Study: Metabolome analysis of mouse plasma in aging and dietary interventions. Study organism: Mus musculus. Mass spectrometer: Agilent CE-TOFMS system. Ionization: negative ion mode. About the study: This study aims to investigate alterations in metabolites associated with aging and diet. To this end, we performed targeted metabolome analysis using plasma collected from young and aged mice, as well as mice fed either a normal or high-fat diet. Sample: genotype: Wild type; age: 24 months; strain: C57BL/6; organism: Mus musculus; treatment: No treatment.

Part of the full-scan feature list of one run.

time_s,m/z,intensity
1127,59.307,4.2e4
1127,105.018,3.7e4
1128,119.503,1.8e4
1131,59.293,5.0e4
1133,119.452,2.1e4
1134,59.280,5.1e4
1134,59.508,2.3e4
1138,119.199,5.2e4
1141,59.428,3.0e4
1142,59.276,5.1e4
1142,59.303,4.3e4
1142,119.236,3.9e4
1142,105.021,3.7e4
1142,119.313,2.9e4
1144,119.440,2.1e4
1145,119.478,1.9e4
1149,119.313,3.0e4
1156,59.392,3.0e4
1156,59.428,2.7e4
1157,119.440,2.1e4
1158,59.293,5.2e4
1161,59.307,4.3e4
1162,119.242,3.9e4
1162,119.326,2.8e4
1175,119.326,2.7e4
1177,119.440,2.1e4
1180,105.021,3.7e4
1181,59.451,2.4e4
1186,59.455,2.5e4
1186,59.424,2.7e4
1188,119.243,3.9e4
1195,59.478,2.4e4
1196,59.392,3.1e4
1196,119.452,2.1e4
1196,59.280,5.1e4
1196,59.330,4.1e4
1196,119.516,1.7e4
1199,119.204,5.2e4
1202,105.018,3.6e4
1203,59.276,5.0e4
1204,59.280,5.1e4
1204,59.303,4.3e4
1208,119.313,2.9e4
1211,59.983,1.7e4
1213,59.307,4.2e4
1213,105.021,3.7e4
1217,119.301,3.0e4
1217,119.326,2.8e4
1219,59.518,2.0e4
1219,119.504,1.8e4
1223,119.199,5.1e4
1223,105.017,3.7e4
1227,59.478,2.3e4
1229,119.452,2.1e4
1229,119.204,5.1e4
1229,59.307,4.3e4
1229,59.428,3.0e4
1230,119.243,3.9e4
1230,119.516,1.8e4
1233,119.503,1.8e4
1233,59.455,2.7e4
1235,105.021,3.8e4
1238,119.204,5.1e4
1239,119.199,5.2e4
1239,119.326,2.8e4
1243,59.307,4.3e4
1245,59.293,5.1e4
1246,119.440,2.1e4
1249,119.313,3.0e4
1249,59.222,6.5e4
1251,59.980,1.7e4
1260,119.301,2.9e4
1261,119.236,4.0e4
1261,119.326,2.8e4
1263,59.428,3.0e4
1265,59.240,5.6e4
1268,105.021,3.7e4
1269,119.440,2.0e4
1269,119.301,2.9e4
1272,59.984,1.8e4
1274,59.392,3.1e4
1275,59.563,1.8e4
1280,59.508,2.2e4
1281,59.293,5.2e4
1286,119.503,1.8e4
1288,119.313,2.9e4
1292,59.392,3.1e4
1292,59.984,1.8e4
1293,105.018,3.6e4
1294,119.326,2.7e4
1295,119.313,3.0e4
1297,59.518,1.9e4
1297,59.571,1.8e4
1297,119.560,1.8e4
1297,59.436,2.8e4
1300,59.293,5.1e4
1301,119.204,5.2e4
1301,59.392,3.1e4
1303,105.021,3.7e4
1305,59.240,5.6e4
1307,119.479,1.8e4
1308,119.313,2.9e4
1309,119.236,4.0e4
1311,119.301,2.9e4
1311,119.326,2.7e4
1313,119.313,2.9e4
1314,119.204,5.1e4
1314,59.478,2.2e4
1315,119.242,3.9e4
1316,59.280,5.1e4
1318,119.440,2.1e4
1325,105.017,3.6e4
1325,59.477,2.4e4
1327,59.222,6.4e4
1329,59.280,5.1e4
1333,59.540,1.8e4
1336,59.568,1.8e4
1341,59.437,2.7e4
1343,105.021,3.7e4
1343,119.236,3.9e4
1344,59.276,5.1e4
1347,59.392,3.1e4
1347,59.455,2.4e4
1349,59.348,4.0e4
1349,59.307,4.3e4
1349,59.428,2.7e4
1351,119.301,2.9e4
1351,119.204,5.2e4
1351,59.478,2.5e4
1355,119.236,3.9e4
1355,59.508,2.3e4
1357,119.199,5.2e4
1359,119.204,5.2e4
1359,119.242,3.9e4
1359,59.392,3.1e4
1359,119.326,2.8e4
1359,59.540,1.9e4
1362,105.018,3.6e4
1366,59.231,6.4e4
1371,59.280,5.1e4
1374,119.326,2.7e4
1376,105.018,3.6e4
1378,59.983,1.7e4
1379,59.293,5.0e4
1379,105.021,3.7e4
1381,119.236,3.9e4
1385,59.307,4.2e4
1387,119.199,5.1e4
1389,59.293,5.0e4
1391,119.313,3.0e4
1392,119.440,2.1e4
1396,59.478,2.3e4
1400,105.021,3.6e4
1400,59.437,2.7e4
1401,59.231,6.2e4
1401,119.199,5.2e4
1401,119.561,2.0e4
1402,59.541,1.9e4
1404,59.280,5.0e4
1407,105.018,3.6e4
1408,59.293,5.1e4
1408,119.236,4.0e4
1409,119.301,3.0e4
1410,59.478,2.4e4
1410,119.326,2.7e4
1411,59.552,2.1e4
1412,119.204,5.2e4
1414,59.392,3.1e4
1418,119.440,2.1e4
1418,59.451,2.4e4
1421,59.478,2.3e4
1423,119.243,3.9e4
1424,59.307,4.2e4
1425,514.284,1.7e4
1426,59.540,1.9e4
1429,59.231,6.2e4
1430,105.018,3.6e4
1430,59.455,2.7e4
1434,59.276,5.0e4
1434,59.303,4.2e4
1434,105.021,3.5e4
1435,119.199,5.1e4
1436,119.301,2.9e4
1436,119.326,2.7e4
1436,59.436,2.7e4
1437,119.236,3.9e4
1438,105.018,3.6e4
1438,119.440,2.1e4
1439,59.392,3.0e4
1443,59.293,5.0e4
1443,105.021,3.5e4
1450,59.983,1.7e4
1452,119.204,5.2e4
1452,119.242,3.9e4
1454,59.392,3.1e4
1464,59.983,1.8e4
1468,59.280,5.2e4
1471,119.198,5.2e4
1471,119.236,3.9e4
1471,59.428,3.0e4
